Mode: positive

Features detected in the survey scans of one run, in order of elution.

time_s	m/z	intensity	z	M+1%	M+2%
5	158.966	5.1e1	-	-	-
6	128.957	2.6e1	-	-	-
7	185.990	1.4e1	-	-	-
9	158.965	4.8e1	-	-	-
9	135.954	1.0e1	-	-	-
10	117.937	1.2e1	-	-	-
11	135.943	1.0e1	-	-	-
12	155.009	2.9e1	-	-	-
13	142.969	1.5e1	-	-	-
15	145.937	2.1e1	-	-	-
16	145.959	1.2e1	-	-	-
18	158.008	1.0e1	-	-	-
19	142.967	1.5e1	-	-	-
22	186.966	2.1e1	-	-	-
24	158.008	1.1e1	-	-	-
25	128.956	2.7e1	-	-	-
26	118.947	1.2e1	-	-	-
27	139.968	1.8e1	-	-	-
29	130.971	2.4e1	-	-	-
29	102.093	1.7e1	-	-	-
33	145.933	1.3e1	-	-	-
34	155.008	2.3e1	-	-	-
35	128.957	2.3e1	-	-	-
35	139.970	1.6e1	-	-	-
36	130.968	2.1e1	-	-	-
36	128.953	2.1e1	-	-	-
37	113.969	4.4e1	-	-	-
38	158.967	4.2e1	-	-	-
38	143.962	2.2e1	-	-	-
38	139.967	1.3e1	-	-	-
39	130.972	2.3e1	-	-	-
39	117.938	1.5e1	-	-	-
41	146.171	2.7e1	-	-	-
42	584.897	5.5e1	-	-	-
42	783.835	3.9e1	-	-	-
42	232.930	2.4e1	-	-	-
42	218.984	2.2e1	-	-	-
42	654.844	2.0e1	-	-	-
42	812.322	1.8e1	-	-	-
42	186.966	1.6e1	-	-	-
42	705.794	1.4e1	-	-	-
43	754.866	6.1e1	-	-	-
43	123.045	6.0e1	-	-	-
43	582.897	5.9e1	-	-	-
43	499.895	5.1e1	-	-	-
43	558.859	4.8e1	-	-	-
43	871.826	4.4e1	-	-	-
43	110.317	4.2e1	-	-	-
43	189.099	4.1e1	-	-	-
43	445.835	4.1e1	-	-	-
43	483.858	3.9e1	-	-	-
43	300.902	3.8e1	-	-	-
43	786.814	3.7e1	-	-	-
43	241.008	3.7e1	-	-	-
43	400.950	3.6e1	-	-	-
43	133.003	3.5e1	-	-	-
43	684.843	3.3e1	-	-	-
43	117.951	2.6e1	-	-	-
43	149.958	2.5e1	-	-	-
43	856.828	2.1e1	-	-	-
43	637.833	2.0e1	-	-	-
43	943.298	1.8e1	-	-	-
43	110.545	1.6e1	-	-	-
43	912.830	1.5e1	-	-	-
43	798.344	1.5e1	-	-	-
43	100.027	6.0e1	-	-	-
43	110.264	5.5e1	-	-	-
43	753.869	4.9e1	-	-	-
43	682.839	4.1e1	-	-	-
43	646.838	3.9e1	-	-	-
43	728.854	3.9e1	-	-	-
43	272.953	3.5e1	-	-	-
43	172.069	3.0e1	-	-	-
43	222.919	2.5e1	-	-	-
43	570.858	2.2e1	-	-	-
43	902.775	2.0e1	-	-	-
43	103.559	1.9e1	-	-	-
43	827.334	1.8e1	-	-	-
43	156.020	1.7e1	-	-	-
44	756.850	5.3e1	-	-	-
44	271.957	4.8e1	-	-	-
44	470.916	3.5e1	-	-	-
44	758.836	3.0e1	-	-	-
44	215.919	6.0e1	-	-	-
44	556.864	5.9e1	-	-	-
44	481.861	4.5e1	-	-	-
44	585.888	4.0e1	-	-	-
44	171.073	4.0e1	-	-	-
45	298.952	2.8e1	-	-	-
50	304.157	3.3e1	-	-	-
50	116.037	3.1e1	-	-	-
51	131.053	5.0e1	-	-	-
51	120.068	6.1e1	-	-	-
51	300.065	2.9e1	-	-	-
51	285.022	2.3e1	-	-	-
52	177.068	5.9e1	-	-	-
55	149.071	2.5e1	-	-	-
55	189.042	4.3e1	-	-	-
55	885.264	3.7e1	-	-	-
55	204.090	3.4e1	-	-	-
55	115.041	3.1e1	-	-	-
56	679.215	5.7e1	-	-	-
56	152.060	5.2e1	-	-	-
56	109.032	3.2e1	-	-	-
56	115.044	2.6e1	-	-	-
56	264.029	5.9e1	-	-	-
56	462.197	5.9e1	-	-	-
56	631.154	3.8e1	-	-	-
57	776.125	3.3e1	-	-	-
57	836.129	1.8e1	-	-	-
57	797.146	5.9e1	-	-	-
57	843.160	4.1e1	-	-	-
58	499.127	3.3e1	-	-	-
58	1239.211	2.7e1	-	-	-
58	314.984	2.3e1	-	-	-
58	585.115	6.0e1	-	-	-
58	241.162	2.7e1	-	-	-
59	184.075	2.2e1	-	-	-
59	282.949	1.9e1	-	-	-
59	661.024	1.2e1	-	-	-
59	511.118	1.0e1	-	-	-
59	141.020	1.6e1	-	-	-
60	203.055	1.3e1	-	-	-
60	501.043	3.6e1	-	-	-
60	797.132	2.2e1	-	-	-
61	120.068	1.1e1	-	-	-
61	265.027	5.2e1	-	-	-
61	165.060	2.5e1	-	-	-
61	276.127	2.2e1	-	-	-
62	366.117	4.3e1	-	-	-
62	348.074	3.4e1	-	-	-
62	489.204	3.8e1	-	-	-
62	874.100	1.3e1	-	-	-
63	261.055	4.5e1	-	-	-
63	396.045	3.8e1	-	-	-
63	501.034	2.4e1	-	-	-
63	189.045	1.5e1	-	-	-
63	349.991	1.0e1	-	-	-
64	138.055	2.6e1	-	-	-
64	495.031	3.1e1	-	-	-
64	134.052	2.9e1	-	-	-
64	335.071	2.4e1	-	-	-
64	397.039	2.0e1	-	-	-
66	189.042	2.5e1	-	-	-
66	113.968	1.6e1	-	-	-
67	145.051	1.3e1	-	-	-
67	499.120	1.2e1	-	-	-
67	314.968	1.0e1	-	-	-
67	275.998	2.3e1	-	-	-
67	215.027	2.0e1	-	-	-
67	229.979	1.5e1	-	-	-
68	169.019	1.8e1	-	-	-
68	175.117	1.1e1	-	-	-
68	476.177	1.0e1	-	-	-
69	157.015	4.0e1	-	-	-
69	127.044	2.7e1	-	-	-
69	322.977	2.3e1	-	-	-
69	115.045	2.0e1	-	-	-
70	205.954	2.5e1	-	-	-
70	533.079	1.1e1	-	-	-
71	230.995	3.2e1	-	-	-
71	141.962	2.7e1	-	-	-
71	335.990	1.3e1	-	-	-
71	134.048	1.6e1	-	-	-
71	113.965	1.3e1	-	-	-
72	165.057	4.4e1	-	-	-
72	543.140	4.2e1	-	-	-
72	396.043	2.7e1	-	-	-
73	230.991	2.2e1	-	-	-
73	145.051	1.2e1	-	-	-
73	543.129	3.7e1	1	43	-
74	325.048	5.5e1	-	-	-
74	363.013	4.9e1	-	-	-
74	363.003	4.1e1	-	-	-
74	215.022	1.7e1	-	-	-
74	451.998	1.4e1	-	-	-
75	141.961	3.4e1	-	-	-
75	391.993	1.1e1	-	-	-
76	265.017	3.3e1	-	-	-
76	111.013	1.4e1	-	-	-
76	158.968	1.2e1	-	-	-
77	247.051	4.2e1	-	-	-
77	365.113	3.2e1	-	-	-
77	408.015	1.4e1	-	-	-
77	133.063	1.6e1	-	-	-
78	257.570	1.7e1	-	-	-
78	127.042	1.5e1	-	-	-
78	514.121	4.5e1	-	-	-
79	130.088	5.3e1	-	-	-
79	115.040	2.5e1	-	-	-
80	136.066	5.2e1	-	-	-
80	124.045	4.0e1	-	-	-
80	261.063	3.6e1	-	-	-
80	189.044	3.4e1	-	-	-
80	115.043	3.1e1	-	-	-
80	158.964	1.3e1	-	-	-
81	129.021	4.4e1	-	-	-
81	130.047	2.3e1	-	-	-
81	394.000	1.4e1	-	-	-
81	141.964	4.2e1	-	-	-
82	263.021	6.0e1	-	-	-
82	189.040	2.3e1	-	-	-
82	230.997	2.2e1	-	-	-
82	130.971	1.2e1	-	-	-
82	143.962	1.2e1	-	-	-
82	114.974	1.1e1	-	-	-
82	451.062	1.1e1	-	-	-
83	141.961	4.4e1	-	-	-
83	259.972	1.2e1	-	-	-
84	134.045	1.6e1	-	-	-
84	158.965	1.5e1	-	-	-
85	261.060	2.3e1	-	-	-
85	104.058	4.5e1	-	-	-
86	147.079	1.4e1	-	-	-
86	151.059	1.3e1	-	-	-
86	392.983	1.2e1	-	-	-
86	104.054	3.1e1	-	-	-
88	182.082	1.3e1	-	-	-
89	227.019	5.9e1	-	-	-
89	277.038	3.2e1	-	-	-
89	115.041	1.5e1	-	-	-
89	461.984	4.1e1	-	-	-
89	465.000	1.8e1	-	-	-
89	421.048	1.6e1	-	-	-
90	222.065	5.8e1	-	-	-
90	111.013	4.5e1	-	-	-
90	187.028	2.3e1	-	-	-
91	215.023	4.4e1	-	-	-
91	409.024	4.1e1	-	-	-
91	147.032	3.0e1	-	-	-
91	111.010	5.0e1	-	-	-
91	175.029	3.3e1	-	-	-
91	287.981	2.6e1	-	-	-
92	157.016	6.0e1	-	-	-
92	230.993	4.8e1	-	-	-
92	130.050	3.9e1	-	-	-
92	348.080	3.3e1	-	-	-
92	187.112	2.3e1	-	-	-
92	201.964	2.2e1	-	-	-
92	435.989	1.5e1	-	-	-
92	391.021	1.0e1	-	-	-
92	248.037	2.5e1	-	-	-
93	229.160	6.1e1	-	-	-
93	104.111	2.4e1	-	-	-
93	113.970	2.2e1	-	-	-
93	674.181	1.9e1	-	-	-
93	175.117	1.3e1	-	-	-
94	130.971	1.4e1	-	-	-
94	153.044	1.0e1	-	-	-
95	346.130	2.4e1	-	-	-
96	121.066	1.3e1	-	-	-
97	361.947	1.1e1	-	-	-
98	102.094	2.2e1	-	-	-
98	114.071	1.3e1	-	-	-
99	203.056	1.0e1	-	-	-
99	322.089	2.7e1	-	-	-
100	102.091	1.8e1	-	-	-
101	643.193	1.4e1	-	-	-
101	128.957	1.3e1	-	-	-
101	337.099	1.4e1	-	-	-
104	130.973	1.9e1	-	-	-
104	143.964	1.4e1	-	-	-
105	322.096	3.8e1	-	-	-
105	136.083	1.3e1	-	-	-
106	139.009	1.5e1	-	-	-
106	166.064	4.3e1	-	-	-
106	348.075	2.7e1	-	-	-
107	127.042	1.1e1	-	-	-
107	121.068	2.7e1	-	-	-
107	114.974	1.0e1	-	-	-
108	158.967	2.9e1	-	-	-
108	155.004	1.5e1	-	-	-
109	190.077	1.2e1	-	-	-
109	278.577	1.2e1	-	-	-
110	114.079	1.1e1	-	-	-
110	102.092	2.3e1	-	-	-
110	816.294	2.1e1	-	-	-
111	169.012	1.6e1	-	-	-
111	104.109	1.4e1	-	-	-
112	119.054	4.1e1	-	-	-
112	538.130	3.1e1	-	-	-
113	666.081	4.6e1	-	-	-
113	130.050	4.2e1	-	-	-
113	485.123	2.8e1	-	-	-
113	219.142	2.5e1	-	-	-
113	309.095	1.5e1	-	-	-
113	119.051	5.1e1	-	-	-
113	152.059	3.5e1	-	-	-
113	130.054	3.3e1	-	-	-
113	155.006	1.3e1	-	-	-
114	221.099	2.2e1	-	-	-
115	142.055	1.3e1	-	-	-
116	169.017	3.0e1	-	-	-
116	128.956	1.8e1	-	-	-
118	121.068	1.8e1	-	-	-
118	643.163	1.0e1	-	-	-
119	241.159	5.0e1	-	-	-
119	229.155	4.1e1	-	-	-
119	219.136	4.1e1	-	-	-
119	247.136	3.6e1	-	-	-
120	113.966	4.1e1	-	-	-
120	311.133	1.7e1	-	-	-
120	158.970	3.2e1	-	-	-
120	142.963	1.1e1	-	-	-
120	175.121	1.0e1	-	-	-
120	206.104	9.8e0	-	-	-
121	116.073	3.6e1	-	-	-
121	130.974	1.9e1	-	-	-
122	284.107	5.2e1	-	-	-
122	193.134	1.7e1	-	-	-
122	128.956	1.5e1	-	-	-
123	307.085	2.2e1	-	-	-
123	137.047	2.0e1	-	-	-
125	229.162	4.6e1	-	-	-
125	130.970	2.7e1	-	-	-
126	221.098	1.6e1	-	-	-
126	186.966	1.5e1	-	-	-
126	322.090	1.1e1	-	-	-
126	184.066	2.7e1	-	-	-
127	201.129	1.1e1	-	-	-
127	257.116	1.0e1	-	-	-
127	153.024	2.6e1	-	-	-
128	241.164	2.9e1	-	-	-
129	111.025	1.1e1	-	-	-
129	123.047	1.7e1	-	-	-
129	156.022	1.6e1	-	-	-
130	128.953	2.1e1	-	-	-
132	481.119	4.1e1	-	-	-
133	113.968	4.6e1	-	-	-
133	158.966	4.9e1	-	-	-
136	296.130	4.3e1	-	-	-
136	160.081	2.8e1	-	-	-
136	179.077	1.0e1	-	-	-
136	351.113	4.1e1	-	-	-
136	323.072	1.5e1	-	-	-
138	347.198	1.1e1	-	-	-
138	114.975	1.1e1	-	-	-
138	128.957	2.3e1	-	-	-
138	490.144	1.6e1	-	-	-
139	287.148	1.3e1	-	-	-
139	268.114	1.3e1	-	-	-
139	388.233	3.7e1	-	-	-
139	206.046	1.5e1	-	-	-
139	143.962	1.1e1	-	-	-
140	189.127	4.8e1	-	-	-
140	286.145	5.1e1	-	-	-
140	111.019	1.3e1	-	-	-
141	128.952	2.3e1	-	-	-
141	155.008	1.5e1	-	-	-
141	158.002	1.3e1	-	-	-
143	102.094	2.1e1	-	-	-
144	215.141	2.6e1	-	-	-
144	459.211	1.4e1	-	-	-
145	535.138	2.9e1	-	-	-
145	376.187	1.5e1	-	-	-
145	328.201	5.7e1	-	-	-
145	305.130	4.0e1	-	-	-
145	158.008	1.3e1	-	-	-
146	121.090	1.7e1	-	-	-
146	300.174	1.3e1	-	-	-
147	128.956	3.2e1	-	-	-
147	187.065	1.9e1	-	-	-
147	179.059	1.6e1	-	-	-
147	281.120	2.4e1	-	-	-
147	166.090	1.2e1	-	-	-
147	158.001	1.0e1	-	-	-
148	138.055	1.0e1	-	-	-
149	130.971	2.7e1	-	-	-
149	318.202	1.3e1	-	-	-
149	215.143	2.9e1	-	-	-
149	155.008	1.8e1	-	-	-
150	116.073	2.1e1	-	-	-
150	279.112	3.6e1	-	-	-
152	318.161	1.7e1	-	-	-
153	149.060	5.8e1	-	-	-
153	103.053	4.8e1	-	-	-
153	107.052	3.3e1	-	-	-
153	168.092	2.0e1	-	-	-
153	338.113	3.5e1	-	-	-
154	745.389	4.3e1	-	-	-
154	179.078	2.7e1	-	-	-
155	137.062	3.7e1	-	-	-
155	114.973	1.1e1	-	-	-
155	311.136	5.9e1	-	-	-
155	348.182	1.8e1	-	-	-
156	746.380	1.2e1	-	-	-
157	128.958	2.9e1	-	-	-
157	185.989	1.1e1	-	-	-
157	215.141	1.0e1	-	-	-
158	157.138	1.4e1	-	-	-
159	185.136	1.3e1	-	-	-
159	195.126	2.9e1	-	-	-
159	132.101	1.3e1	-	-	-
160	186.962	1.7e1	-	-	-
160	433.205	2.3e1	-	-	-
161	128.953	2.7e1	-	-	-
161	145.942	1.0e1	-	-	-
162	102.094	2.4e1	-	-	-
163	308.096	3.8e1	-	-	-
163	132.103	1.6e1	-	-	-
